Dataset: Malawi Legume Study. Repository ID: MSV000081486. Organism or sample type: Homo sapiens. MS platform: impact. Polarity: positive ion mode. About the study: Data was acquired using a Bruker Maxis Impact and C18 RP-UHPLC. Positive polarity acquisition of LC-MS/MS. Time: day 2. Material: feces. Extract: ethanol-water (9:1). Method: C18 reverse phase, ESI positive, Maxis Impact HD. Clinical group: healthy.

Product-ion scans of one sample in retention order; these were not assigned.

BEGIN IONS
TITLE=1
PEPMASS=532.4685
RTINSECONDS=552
80.946 8
90.977 8
158.963 22
159.970 10
184.889 12
190.957 7
196.866 14
219.178 10
226.950 64
246.082 5
250.241 7
261.035 10
270.884 8
274.803 12
278.826 6
282.276 9
294.936 12
302.824 7
336.912 6
336.989 7
352.805 13
376.320 6
396.872 12
398.789 6
407.031 6
424.820 11
427.068 9
438.864 9
445.327 6
465.046 9
468.546 8
486.409 7
512.398 10
515.413 7
530.388 7
532.475 100
END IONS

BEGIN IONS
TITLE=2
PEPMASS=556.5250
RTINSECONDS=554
80.948 14
107.964 8
158.023 8
158.962 9
184.886 9
190.900 12
218.918 10
221.044 11
226.948 21
237.218 10
252.277 8
252.964 11
266.283 14
270.280 15
284.293 17
284.814 17
285.274 11
292.976 10
335.241 12
352.686 8
352.799 24
420.758 10
514.990 10
520.540 9
521.501 14
538.521 34
539.198 10
539.519 15
553.244 16
553.377 12
553.658 10
553.851 19
554.376 23
554.562 11
554.637 11
556.533 100
END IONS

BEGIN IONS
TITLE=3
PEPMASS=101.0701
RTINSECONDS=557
100.076 12
100.111 10
100.951 4
101.072 100
END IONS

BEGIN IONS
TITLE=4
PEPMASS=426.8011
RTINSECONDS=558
90.976 100
107.958 6
166.093 7
175.151 9
184.868 9
184.887 9
187.106 6
189.024 6
190.099 7
190.885 10
190.958 9
198.858 7
203.046 8
205.127 7
219.140 9
226.947 13
237.107 7
240.232 6
240.261 8
241.064 6
242.282 6
242.838 5
242.889 6
245.078 9
258.856 9
316.179 16
321.867 6
359.244 6
381.331 16
424.211 7
425.221 9
425.274 6
END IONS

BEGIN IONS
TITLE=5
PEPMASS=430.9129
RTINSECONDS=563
90.976 20
96.921 4
158.966 24
165.089 5
190.900 12
205.121 6
226.951 100
227.092 5
230.990 4
231.061 10
233.014 5
235.056 8
250.860 5
282.900 7
294.938 6
297.070 5
300.803 9
311.288 5
320.876 4
324.969 7
346.965 7
361.771 5
362.903 7
362.932 10
364.985 5
365.019 5
370.059 5
428.306 11
428.339 7
428.410 5
429.161 5
429.289 19
429.325 18
END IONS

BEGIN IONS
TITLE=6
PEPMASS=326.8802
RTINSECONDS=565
89.085 6
90.977 100
105.002 4
121.068 7
122.981 6
137.048 8
158.922 7
158.963 95
161.989 5
176.980 5
188.908 4
190.904 4
198.999 5
220.867 4
233.897 11
238.179 10
253.907 5
257.887 6
261.902 5
262.890 5
263.876 5
279.900 6
282.277 6
302.823 7
302.919 6
303.284 5
303.820 7
309.166 5
325.166 7
325.229 7
END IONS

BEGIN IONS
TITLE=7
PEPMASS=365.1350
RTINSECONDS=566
80.947 7
90.978 19
92.980 5
107.969 7
147.112 7
158.962 36
159.052 4
176.969 6
177.976 6
184.882 7
200.119 4
200.956 6
226.953 39
227.052 4
227.955 3
243.113 6
250.853 4
252.871 11
275.166 4
296.936 6
298.002 3
298.964 4
299.123 5
309.179 3
311.105 4
311.975 3
320.159 3
320.837 3
363.178 7
363.242 6
365.132 100
END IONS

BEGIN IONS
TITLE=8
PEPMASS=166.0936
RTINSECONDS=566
83.059 9
107.059 4
107.968 6
123.078 3
124.085 45
125.086 7
141.067 3
148.083 5
166.096 100
END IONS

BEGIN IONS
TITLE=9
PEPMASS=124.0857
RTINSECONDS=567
79.055 1
83.062 1
118.118 1
124.087 100
END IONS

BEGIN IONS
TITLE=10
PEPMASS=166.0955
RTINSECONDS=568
120.079 10
124.086 68
125.081 11
138.981 4
148.088 5
149.086 8
166.098 100
END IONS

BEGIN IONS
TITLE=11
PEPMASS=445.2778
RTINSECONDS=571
90.976 14
107.967 5
111.117 9
127.043 5
142.962 8
174.995 9
179.061 5
183.064 5
186.985 5
216.907 5
226.963 5
236.990 6
237.106 7
241.002 5
252.873 8
254.051 7
259.036 12
261.897 5
267.285 5
276.987 8
277.137 6
307.048 7
315.069 6
334.027 6
357.162 7
379.128 5
381.191 6
384.201 7
389.157 11
389.225 6
389.261 6
399.247 10
403.246 5
404.974 8
419.010 6
443.334 100
END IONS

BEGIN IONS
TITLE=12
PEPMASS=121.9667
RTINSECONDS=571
121.087 12
121.965 100
122.056 10
122.076 18
122.097 41
END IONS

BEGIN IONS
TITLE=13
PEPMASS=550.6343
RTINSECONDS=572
80.950 2
85.040 2
90.977 2
158.959 3
162.905 2
184.887 1
216.920 3
218.914 2
259.085 1
261.106 1
270.979 1
283.260 1
297.897 2
298.346 8
299.287 2
299.349 1
313.320 1
316.189 1
316.975 1
326.202 1
340.978 1
343.226 1
379.166 1
381.834 1
383.262 1
389.225 1
415.010 1
427.063 1
483.338 1
507.988 1
511.341 2
515.365 1
532.515 1
548.757 1
550.631 100
END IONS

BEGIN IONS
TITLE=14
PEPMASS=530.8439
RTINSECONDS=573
90.979 37
120.986 5
158.963 53
163.076 8
177.113 5
182.898 5
186.117 7
190.900 14
216.923 5
218.915 6
224.975 9
226.878 6
226.953 100
227.952 5
231.063 8
241.132 8
256.262 6
256.909 5
283.271 10
294.946 7
311.826 7
337.090 8
346.788 4
362.249 4
364.190 6
368.119 6
407.309 6
450.353 7
460.950 6
489.280 5
529.244 4
END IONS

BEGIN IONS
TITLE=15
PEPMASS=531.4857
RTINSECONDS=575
90.978 7
158.965 11
190.046 2
226.950 44
284.806 3
362.924 2
368.079 3
372.965 2
461.042 2
529.366 3
531.487 100
END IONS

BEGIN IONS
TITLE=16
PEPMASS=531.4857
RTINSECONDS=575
90.975 9
107.010 2
143.825 2
158.962 8
226.950 41
304.112 2
400.983 2
531.487 100
END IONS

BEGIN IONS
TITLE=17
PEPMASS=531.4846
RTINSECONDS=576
90.976 28
158.962 15
190.907 4
195.970 4
212.025 4
226.906 4
226.951 82
258.994 3
395.009 4
529.467 4
531.487 100
END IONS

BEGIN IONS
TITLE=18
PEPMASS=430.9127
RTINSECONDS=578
90.976 19
158.964 29
159.967 5
226.950 100
226.988 5
227.950 6
258.958 5
262.071 4
294.927 5
362.928 8
364.970 5
386.869 4
414.287 4
429.280 9
END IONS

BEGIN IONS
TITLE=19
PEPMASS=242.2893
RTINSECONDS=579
85.053 42
85.100 37
107.969 100
137.073 48
173.982 43
216.081 30
225.123 28
END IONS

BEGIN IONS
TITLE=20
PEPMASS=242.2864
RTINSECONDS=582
107.969 12
118.064 5
180.204 6
184.888 6
198.000 4
204.073 4
242.286 100
END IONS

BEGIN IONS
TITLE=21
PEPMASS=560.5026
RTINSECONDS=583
90.976 7
97.102 7
137.135 5
150.934 7
158.121 6
158.965 22
178.121 6
226.952 53
244.026 5
245.229 6
255.062 4
268.965 4
286.955 7
287.961 6
288.123 4
296.322 6
310.305 4
311.896 4
326.871 4
326.985 4
328.314 5
330.793 5
344.750 4
349.128 6
353.800 5
354.889 8
390.970 7
421.796 4
422.821 6
422.881 6
422.953 8
513.931 6
515.304 7
526.347 5
556.970 6
560.510 100
END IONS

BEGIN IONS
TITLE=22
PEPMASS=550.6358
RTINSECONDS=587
80.931 2
90.981 1
105.005 1
119.916 1
148.021 1
166.093 1
184.886 1
200.950 1
226.959 2
243.920 2
284.293 1
295.030 1
297.339 2
298.348 5
299.355 1
300.165 1
312.981 1
345.236 5
347.175 1
348.986 1
381.195 1
385.169 1
386.960 1
412.007 1
421.388 3
453.268 1
455.735 1
480.217 1
480.880 1
481.196 2
482.972 2
505.413 1
515.515 2
533.622 1
535.545 1
550.629 100
END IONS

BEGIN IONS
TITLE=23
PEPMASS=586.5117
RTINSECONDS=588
80.948 24
90.976 100
107.085 27
120.986 27
125.099 35
129.961 26
135.091 38
158.964 49
161.016 32
161.080 37
167.099 32
184.886 29
195.973 30
197.225 30
203.187 37
216.918 47
218.925 29
226.943 73
245.118 24
248.910 42
282.987 30
286.148 24
294.945 34
316.164 28
352.901 52
353.901 24
381.042 33
383.179 24
486.957 26
531.442 27
539.996 27
559.358 40
580.667 33
583.403 53
583.881 34
584.550 40
END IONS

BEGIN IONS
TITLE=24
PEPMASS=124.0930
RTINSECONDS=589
83.062 100
95.001 36
100.949 23
107.063 50
117.913 25
END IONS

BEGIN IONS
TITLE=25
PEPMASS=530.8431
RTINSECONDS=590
90.976 15
158.968 14
226.950 100
362.935 4
END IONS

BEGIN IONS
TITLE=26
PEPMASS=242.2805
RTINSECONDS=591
85.100 13
90.981 5
107.965 6
125.979 3
156.064 4
158.071 3
172.977 4
175.017 3
242.283 100
END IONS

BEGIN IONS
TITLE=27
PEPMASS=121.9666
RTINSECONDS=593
95.050 4
121.966 100
END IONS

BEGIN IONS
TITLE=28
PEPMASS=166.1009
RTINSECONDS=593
84.044 5
107.057 7
124.065 4
124.088 100
125.084 10
125.107 6
126.084 12
148.086 11
149.076 8
166.100 97
END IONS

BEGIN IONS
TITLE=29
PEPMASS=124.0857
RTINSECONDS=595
82.066 1
83.056 2
84.048 1
97.076 1
124.087 100
END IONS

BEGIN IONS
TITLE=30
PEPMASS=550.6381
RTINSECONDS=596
90.977 56
144.916 16
152.958 18
158.956 14
185.032 19
199.173 20
216.922 52
218.916 33
224.939 16
226.952 42
243.946 14
264.931 17
296.289 16
296.331 36
298.347 100
298.980 21
299.010 18
299.345 22
323.733 26
332.839 16
353.694 14
374.073 15
380.928 16
412.850 26
413.213 19
437.151 14
457.850 15
481.209 29
484.941 20
486.983 21
489.081 15
545.266 17
547.062 16
547.372 19
547.519 14
548.341 19
END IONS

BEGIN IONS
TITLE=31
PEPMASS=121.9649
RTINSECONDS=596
98.951 7
121.966 100
END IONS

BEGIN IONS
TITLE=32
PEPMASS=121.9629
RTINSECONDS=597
121.074 5
121.932 8
121.966 100
122.073 9
122.097 18
END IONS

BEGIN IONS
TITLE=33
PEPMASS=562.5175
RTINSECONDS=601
90.977 28
109.098 5
158.966 13
165.099 6
166.117 6
184.897 9
200.946 7
207.103 6
212.165 5
221.135 8
221.880 5
226.889 6
226.949 61
227.919 12
233.110 7
264.257 6
268.961 6
287.953 7
293.967 10
326.885 6
358.959 6
362.926 5
369.070 7
369.184 7
413.308 6
493.980 5
495.310 7
496.006 5
515.327 6
521.135 6
559.388 29
559.476 26
559.520 84
560.383 26
560.518 33
562.517 100
END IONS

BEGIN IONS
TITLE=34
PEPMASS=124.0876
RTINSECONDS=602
83.061 3
85.079 1
124.086 100
END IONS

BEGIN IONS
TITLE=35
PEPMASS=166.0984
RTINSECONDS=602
83.058 3
107.061 6
109.072 4
121.973 4
123.079 5
124.086 49
126.073 9
147.089 4
166.096 100
END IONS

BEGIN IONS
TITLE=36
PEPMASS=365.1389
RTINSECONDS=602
90.977 81
91.982 8
132.986 9
135.079 7
158.966 42
162.910 6
171.062 10
187.109 6
196.175 9
215.916 5
226.903 5
226.952 98
227.952 9
277.135 7
298.981 6
299.130 5
363.109 7
363.138 5
363.193 14
363.254 9
365.137 100
END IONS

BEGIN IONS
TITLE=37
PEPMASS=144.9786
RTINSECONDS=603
121.966 100
122.970 4
123.966 5
131.961 12
144.981 23
END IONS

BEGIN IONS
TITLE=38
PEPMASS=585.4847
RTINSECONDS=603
107.969 5
158.965 6
174.934 5
200.963 7
213.963 5
216.102 5
216.924 6
226.928 5
226.949 16
284.912 5
284.950 5
285.183 6
294.943 9
295.897 5
316.197 6
318.211 7
350.983 5
352.892 9
382.958 5
405.223 7
447.901 6
452.920 7
454.106 6
468.948 5
495.933 6
507.018 5
521.262 5
537.987 5
542.923 7
582.365 39
582.458 9
582.815 5
582.869 26
583.372 17
583.888 9
585.481 100
END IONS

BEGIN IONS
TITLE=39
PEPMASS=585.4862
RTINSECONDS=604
90.975 3
148.015 3
163.070 4
174.997 3
185.889 4
188.964 6
216.922 4
226.951 9
264.918 3
287.042 4
291.165 4
301.210 3
341.254 3
352.021 4
352.896 4
357.070 3
362.920 5
382.979 4
383.014 4
384.988 3
413.173 4
430.907 4
504.342 3
514.098 4
516.319 3
527.007 4
538.007 3
539.091 4
564.010 3
582.371 15
582.455 3
582.876 17
583.208 3
583.385 4
583.484 5
585.481 100
END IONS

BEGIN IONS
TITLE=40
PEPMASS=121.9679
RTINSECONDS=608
89.706 4
121.966 100
END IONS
